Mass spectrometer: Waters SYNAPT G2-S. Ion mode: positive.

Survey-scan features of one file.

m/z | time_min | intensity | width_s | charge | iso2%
754.4769 | 11.01 | 4.1e3 | 58 | - | -
673.4238 | 11.01 | 4.0e3 | 21 | - | -
680.4214 | 11.01 | 3.5e3 | 29 | - | -
677.5875 | 11.01 | 3.4e3 | 37 | - | -
732.2583 | 11.01 | 3.3e3 | 37 | - | -
749.8701 | 11.01 | 3.1e3 | 29 | - | -
703.4449 | 11.09 | 5.5e3 | 49 | - | -
726.4433 | 11.09 | 4.1e3 | 29 | - | -
760.2925 | 11.09 | 4.0e3 | 25 | - | -
772.4810 | 11.09 | 4.0e3 | 24 | - | -
760.4859 | 11.09 | 3.5e3 | 25 | - | -
740.8724 | 11.09 | 3.3e3 | 29 | - | -
708.9474 | 11.09 | 3.2e3 | 44 | - | -
700.6209 | 11.09 | 3.2e3 | 37 | - | -
687.2547 | 11.09 | 3.1e3 | 34 | - | -
741.0630 | 11.09 | 3.1e3 | 29 | - | -
726.8545 | 11.09 | 3.1e3 | 32 | - | -
770.4905 | 11.15 | 4.6e3 | 46 | - | -
725.4648 | 11.15 | 4.6e3 | 20 | - | -
697.4236 | 11.15 | 4.3e3 | 37 | - | -
813.5189 | 11.15 | 3.0e3 | 66 | - | -
688.4255 | 11.21 | 3.7e3 | 16 | - | -
734.4730 | 11.21 | 3.4e3 | 41 | 2 | -
710.4493 | 11.21 | 3.1e3 | 29 | - | -
848.5407 | 11.21 | 3.0e3 | 29 | - | -
714.4539 | 11.29 | 4.4e3 | 25 | - | -
655.4065 | 11.29 | 3.9e3 | 49 | - | -
726.4529 | 11.43 | 3.6e3 | 29 | - | -
685.4388 | 11.57 | 3.5e3 | 54 | - | -
758.4886 | 11.57 | 3.1e3 | 66 | - | -
685.4303 | 11.69 | 1.2e4 | 12 | - | -
829.5212 | 11.69 | 1.2e4 | 12 | 1 | 17
686.4426 | 11.69 | 3.4e3 | 42 | - | -
746.4693 | 11.69 | 3.2e3 | 36 | - | -
103.9556 | 13.26 | 1.8e4 | 22 | - | -
124.0869 | 13.26 | 1.3e4 | 57 | - | -
144.9820 | 13.26 | 1.0e4 | 22 | - | -
105.9538 | 13.26 | 7.9e3 | 22 | - | -
146.9803 | 13.26 | 4.8e3 | 26 | - | -
359.2387 | 13.34 | 4.4e3 | 17 | - | -
229.1404 | 13.34 | 3.8e3 | 98 | - | -
217.1044 | 13.34 | 3.4e3 | 115 | - | -
782.5609 | 13.40 | 1.3e4 | 26 | - | -
760.5819 | 13.40 | 9.1e3 | 26 | 1 | 21
806.5645 | 13.40 | 9.0e3 | 26 | 1 | -
194.1175 | 13.40 | 3.5e3 | 21 | - | -
748.4626 | 13.40 | 3.5e3 | 17 | - | -
758.4656 | 13.40 | 3.2e3 | 26 | - | -
122.9642 | 13.55 | 1.3e4 | 12 | - | -
137.9643 | 13.55 | 4.2e3 | 16 | - | -
182.9616 | 13.55 | 4.1e3 | 12 | - | -
138.9712 | 13.55 | 3.3e3 | 12 | - | -
113.9637 | 13.61 | 6.4e4 | 35 | - | -
141.9586 | 13.61 | 1.2e4 | 29 | - | -
111.9684 | 13.61 | 3.5e3 | 28 | - | -
109.9691 | 13.61 | 3.0e3 | 16 | - | -
241.8834 | 13.69 | 8.1e3 | 20 | 1 | -
213.8885 | 13.75 | 5.9e3 | 20 | - | -
131.9298 | 13.75 | 3.0e3 | 20 | - | -
137.9875 | 13.96 | 2.4e4 | 48 | 1 | -
